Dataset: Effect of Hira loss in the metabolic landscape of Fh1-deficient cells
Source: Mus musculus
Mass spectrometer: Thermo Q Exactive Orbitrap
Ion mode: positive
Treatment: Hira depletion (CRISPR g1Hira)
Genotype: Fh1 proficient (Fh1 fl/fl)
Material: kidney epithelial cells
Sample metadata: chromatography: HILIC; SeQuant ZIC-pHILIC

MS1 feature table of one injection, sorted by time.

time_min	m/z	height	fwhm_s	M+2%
1.46	101.060	8.1e5	8	-
1.46	252.180	7.7e5	7	-
1.46	708.544	7.4e5	16	-
1.46	736.431	7.4e5	9	-
1.46	421.259	6.9e5	8	-
1.46	205.086	5.6e5	14	-
1.46	419.240	4.8e5	12	-
1.46	780.458	4.7e5	8	-
1.46	324.217	4.6e5	13	-
1.46	550.350	4.4e5	7	-
1.46	652.411	4.1e5	6	-
1.46	195.138	4.0e5	7	-
1.46	363.310	4.0e5	9	-
1.46	474.290	3.8e5	7	-
1.46	332.999	3.8e5	9	-
1.46	506.360	3.7e5	6	-
1.46	223.096	3.3e5	14	-
1.46	417.336	3.2e5	17	-
1.47	345.184	1.4e6	17	-
1.47	155.047	1.2e6	6	-
1.47	395.242	1.1e6	12	-
1.47	508.376	9.9e5	10	-
1.47	272.185	8.7e5	6	-
1.47	288.253	8.3e5	10	-
1.47	510.355	7.5e5	10	-
1.47	98.984	7.1e5	10	-
1.47	564.358	6.9e5	8	-
1.47	544.339	6.9e5	8	-
1.47	235.190	6.9e5	7	-
1.47	225.148	6.2e5	7	-
1.47	570.354	6.1e5	8	-
1.47	763.594	6.0e5	20	-
1.47	343.132	5.3e5	16	-
1.47	399.246	5.3e5	10	-
1.47	550.386	5.3e5	9	-
1.47	140.011	5.1e5	12	-
1.47	273.185	4.9e5	9	-
1.47	430.280	4.5e5	8	-
1.47	325.158	4.0e5	23	-
1.47	502.292	3.8e5	7	-
1.47	316.211	2.8e5	5	-
1.49	315.174	2.6e6	22	-
1.49	224.185	2.3e6	7	-
1.49	604.353	2.2e6	8	-
1.49	343.169	1.4e6	14	-
1.49	251.185	1.3e6	8	-
1.49	518.317	1.0e6	12	-
1.49	520.334	9.4e5	8	-
1.49	480.344	8.7e5	7	-
1.49	413.323	7.5e5	19	-
1.49	546.355	6.9e5	10	-
1.49	428.300	6.7e5	13	-
1.49	398.341	6.3e5	25	-
1.49	131.107	6.0e5	6	-
1.49	480.308	5.9e5	8	-
1.49	73.065	5.6e5	6	-
1.49	568.339	5.5e5	9	-
1.49	117.070	4.4e5	16	-
1.49	221.117	3.5e5	7	-
1.49	221.138	3.4e5	5	-
1.49	508.339	3.1e5	5	-
1.51	560.327	2.7e6	7	-
1.51	358.222	2.7e6	10	-
1.51	516.301	2.6e6	7	-
1.51	192.138	2.2e6	9	-
1.51	329.153	2.2e6	16	-
1.51	482.360	1.9e6	9	-
1.51	432.280	1.4e6	6	-
1.51	476.306	1.1e6	7	-
1.51	482.324	8.7e5	9	-
1.51	204.105	8.6e5	6	-
1.51	466.329	8.4e5	9	-
1.51	158.154	7.3e5	12	-
1.51	400.342	5.1e5	7	-
1.51	118.065	4.4e5	17	-
1.51	438.298	4.3e5	6	-
1.51	398.326	4.2e5	7	-
1.51	185.117	3.9e5	8	-
1.51	172.169	3.1e5	7	-
1.51	736.570	2.7e5	14	-
1.51	510.392	2.7e5	5	-
1.53	388.254	1.9e6	6	-
1.53	472.275	1.8e6	7	-
1.53	163.133	1.6e6	8	-
1.53	153.091	1.1e6	8	-
1.53	191.128	9.7e5	6	-
1.53	362.326	9.4e5	10	-
1.53	171.102	9.4e5	8	-
1.53	230.139	6.1e5	8	-
1.53	217.107	5.7e5	17	-
1.53	371.326	5.2e5	5	-
1.53	346.187	4.6e5	21	-
1.53	213.112	4.5e5	12	-
1.53	272.258	4.5e5	6	-
1.53	297.160	3.7e5	8	-
1.53	193.101	3.5e5	12	-
1.53	227.127	3.0e5	10	-
1.53	280.175	2.5e5	10	-
1.55	343.295	2.1e6	5	-
1.55	428.249	1.3e6	5	-
